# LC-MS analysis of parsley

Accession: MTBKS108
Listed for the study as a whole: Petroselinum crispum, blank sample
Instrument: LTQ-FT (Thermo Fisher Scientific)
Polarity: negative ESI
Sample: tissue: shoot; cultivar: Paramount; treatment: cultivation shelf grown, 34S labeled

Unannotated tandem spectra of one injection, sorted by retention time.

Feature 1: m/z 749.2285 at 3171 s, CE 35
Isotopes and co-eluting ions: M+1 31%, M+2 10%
284.0857,38% 285.2170,4% 299.0951,100%
341.2571,3% 441.2802,6% 449.2991,12%
473.0958,6% 561.3323,22% 575.3356,36%
579.2820,6% 593.2211,55% 629.3624,3%
703.1303,2% 705.2750,8% 731.3072,2%

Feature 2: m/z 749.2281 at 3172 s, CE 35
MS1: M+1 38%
284.0886,40% 285.1250,3% 299.1755,100%
341.1125,3% 441.1354,7% 449.3799,8%
473.1455,6% 561.2202,25% 575.2166,32%
579.2523,6% 593.3111,62% 629.3223,3%
687.3591,4% 705.2841,10% 731.3819,3%

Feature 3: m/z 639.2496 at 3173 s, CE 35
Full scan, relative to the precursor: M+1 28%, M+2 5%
270.2265,8% 300.8550,17% 302.1282,7%
316.2917,4% 345.3862,4% 415.1467,5%
463.1699,34% 464.1810,100% 478.2150,15%
501.8194,8% 511.3768,4% 520.3636,7%
554.4238,8% 566.2777,4% 568.4470,8%
577.7258,4% 587.2238,6% 596.3483,51%
604.6425,7% 610.7592,7% 621.2386,14%
622.3242,11%

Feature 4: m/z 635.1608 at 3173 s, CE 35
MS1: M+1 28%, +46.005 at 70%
284.0348,18% 299.1107,100% 341.1887,6%
473.0413,2% 503.4277,2% 575.3024,9%
593.2070,16% 616.3677,4% 617.3319,3%

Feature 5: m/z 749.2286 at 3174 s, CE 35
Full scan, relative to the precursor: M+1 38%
284.0884,41% 299.0977,100% 341.1854,3%
441.2661,7% 443.2233,2% 449.2820,9%
473.1182,5% 561.2892,18% 575.3349,40%
579.2900,7% 593.1986,59% 629.4032,3%
703.0826,5% 705.1171,9% 731.3406,4%

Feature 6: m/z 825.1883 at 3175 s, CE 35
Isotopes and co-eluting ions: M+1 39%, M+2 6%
508.4581,21% 545.2536,60% 563.2696,29%
571.4597,24% 625.4063,30% 631.5020,23%
633.2431,31% 648.5093,20% 701.7265,46%
705.0814,21% 707.4217,39% 737.2298,35%
748.4325,25% 764.7443,31% 780.5444,85%
781.3950,75% 792.4583,42% 793.3674,20%
803.3314,30% 805.3434,23% 807.0607,100%
807.9454,26%

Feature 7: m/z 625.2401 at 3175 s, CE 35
269.0842,3% 449.5015,10% 481.2913,100%
523.3592,60% 563.3476,14%

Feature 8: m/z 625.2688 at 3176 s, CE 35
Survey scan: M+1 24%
269.0398,3% 449.4740,9% 481.2678,100%
523.3874,55% 563.3683,13% 581.4372,4%

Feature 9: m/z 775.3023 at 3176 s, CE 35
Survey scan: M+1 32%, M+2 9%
731.4612,100%

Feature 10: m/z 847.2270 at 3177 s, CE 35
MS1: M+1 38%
545.2136,2% 671.2805,3% 800.3884,2%
803.2681,100% 815.5025,4% 828.3597,2%
829.3807,3%

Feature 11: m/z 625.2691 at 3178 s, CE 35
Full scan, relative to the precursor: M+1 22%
449.3100,6% 481.4053,100% 523.2983,52%
563.4840,11% 565.2812,2% 581.4069,5%

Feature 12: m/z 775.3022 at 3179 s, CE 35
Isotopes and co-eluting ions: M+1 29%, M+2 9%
731.3950,100% 757.0503,2%

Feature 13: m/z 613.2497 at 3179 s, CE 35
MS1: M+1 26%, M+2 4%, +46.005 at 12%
269.1701,13% 329.2072,18% 407.6742,13%
433.2936,100% 435.2376,25% 436.4328,17%
451.5087,11% 468.2544,10% 468.8609,9%
488.4003,8% 489.5435,8% 497.4987,11%
565.4023,9% 569.1566,84% 577.4865,10%
585.4600,8% 587.3333,23% 591.6325,15%
594.5579,20% 595.3410,90% 605.3452,11%
606.5552,11%

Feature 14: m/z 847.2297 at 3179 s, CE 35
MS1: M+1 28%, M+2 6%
802.5984,6% 803.3854,100% 815.3228,3%
828.5826,2% 829.4301,6%

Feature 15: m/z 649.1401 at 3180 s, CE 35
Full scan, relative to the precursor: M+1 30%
473.3884,2% 475.2925,100% 588.4053,3%
589.4758,7% 607.3997,5% 618.3285,3%
632.5665,8% 633.4629,44%

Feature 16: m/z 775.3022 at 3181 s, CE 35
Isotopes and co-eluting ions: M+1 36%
731.3796,100%

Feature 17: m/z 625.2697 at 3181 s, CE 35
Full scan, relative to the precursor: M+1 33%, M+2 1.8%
449.2717,5% 481.2820,100% 523.3588,50%
563.4631,10% 581.4445,3%

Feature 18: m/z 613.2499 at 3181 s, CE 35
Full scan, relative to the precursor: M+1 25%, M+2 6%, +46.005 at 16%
288.8996,11% 311.2426,12% 313.2880,21%
433.2352,57% 439.4370,11% 452.3578,10%
469.7533,14% 481.2731,11% 497.8561,10%
521.9969,14% 547.2160,10% 553.4789,14%
565.5635,10% 567.0100,23% 568.7854,9%
569.4881,100% 577.1223,10% 582.0508,9%
585.3391,44% 594.3525,19% 595.3502,77%
597.5565,13%

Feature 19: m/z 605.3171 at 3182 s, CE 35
269.0545,100% 270.0857,3% 311.0819,5%
443.2838,5% 455.2726,3% 473.2523,32%
545.2567,26% 563.2419,52% 564.1832,2%

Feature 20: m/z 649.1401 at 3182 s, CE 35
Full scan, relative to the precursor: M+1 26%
311.1630,2% 314.0060,2% 417.4137,4%
473.3765,5% 474.3755,12% 475.4504,100%
488.7734,2% 589.3589,3% 605.5019,3%
607.3925,4% 608.3689,3% 615.5131,7%
632.1252,3% 633.4429,48%

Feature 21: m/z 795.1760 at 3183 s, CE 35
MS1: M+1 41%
383.4545,5% 465.4236,5% 521.0718,6%
524.3031,6% 561.1345,11% 618.3278,5%
651.4366,6% 691.1429,6% 709.4447,7%
718.3008,8% 731.3722,7% 735.3841,6%
749.6318,8% 750.6269,39% 751.2469,100%
758.3227,6% 762.3655,81% 763.2322,46%
764.2665,8% 773.0295,9% 776.3704,5%
777.2472,9%

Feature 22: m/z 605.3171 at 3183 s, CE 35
269.0723,100% 270.0950,2% 311.1169,4%
443.1196,5% 455.3157,3% 473.2294,33%
545.2081,33% 563.2374,60%

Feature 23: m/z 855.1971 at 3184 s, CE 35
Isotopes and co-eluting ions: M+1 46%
766.5198,5% 767.9272,2% 769.2658,2%
805.3209,3% 811.1744,100% 819.0887,2%
824.4272,3% 836.5150,4% 837.3558,2%

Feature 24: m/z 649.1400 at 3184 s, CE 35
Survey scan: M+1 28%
343.3428,3% 357.1436,3% 417.2354,4%
473.0826,6% 474.7363,17% 475.3973,100%
547.4199,2% 551.3006,6% 563.5834,3%
570.4164,2% 579.3495,3% 587.7537,2%
589.3974,10% 590.8919,3% 605.3657,4%
606.1927,4% 607.2645,7% 614.5958,3%
615.4125,2% 632.4959,7% 633.4054,38%

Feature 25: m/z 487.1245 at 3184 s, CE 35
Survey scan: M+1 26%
161.0610,3% 162.9481,4% 179.0718,3%
323.1047,100% 325.1250,4% 443.2870,24%

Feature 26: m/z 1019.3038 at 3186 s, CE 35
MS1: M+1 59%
420.0504,7% 468.3179,16% 492.2215,6%
629.4003,12% 683.0563,8% 693.5339,9%
716.0889,6% 810.4969,12% 818.1744,17%
825.4644,6% 827.4288,16% 843.5129,12%
856.7413,21% 896.3583,47% 931.6373,10%
943.3204,12% 958.9049,64% 974.5316,22%
975.5303,100% 1000.5676,9% 1001.6997,18%
1010.9227,11%

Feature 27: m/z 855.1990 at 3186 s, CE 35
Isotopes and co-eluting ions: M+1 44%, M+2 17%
779.3195,2% 810.6286,13% 811.3059,100%
833.3321,3% 836.3680,3% 837.1964,2%

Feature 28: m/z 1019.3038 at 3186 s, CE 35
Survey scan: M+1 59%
468.9529,5% 507.1378,8% 545.1795,7%
620.1194,5% 675.2154,11% 675.8853,12%
760.6371,11% 775.2866,4% 797.3998,6%
820.7938,5% 829.1682,11% 844.7992,6%
848.8728,6% 874.6763,6% 899.9679,10%
934.6971,12% 957.3623,6% 975.3572,12%
976.4707,100% 988.5317,18% 1001.6781,16%
1002.5150,19%

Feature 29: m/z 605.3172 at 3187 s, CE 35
269.0839,100% 270.1008,4% 311.1819,5%
443.2305,8% 455.3298,3% 473.2276,30%
545.2150,28% 563.2209,54%

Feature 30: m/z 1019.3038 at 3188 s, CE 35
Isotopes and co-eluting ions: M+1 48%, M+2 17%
312.2957,13% 459.3296,51% 469.0245,18%
631.7129,9% 683.3535,11% 755.1652,26%
850.3881,28% 852.8552,15% 872.3727,12%
896.0986,36% 911.4963,35% 913.3938,12%
929.4795,16% 932.3956,12% 933.2584,17%
938.9049,11% 943.6011,37% 969.0537,31%
975.1577,100% 989.4802,55% 1000.3284,13%
1001.4125,70%
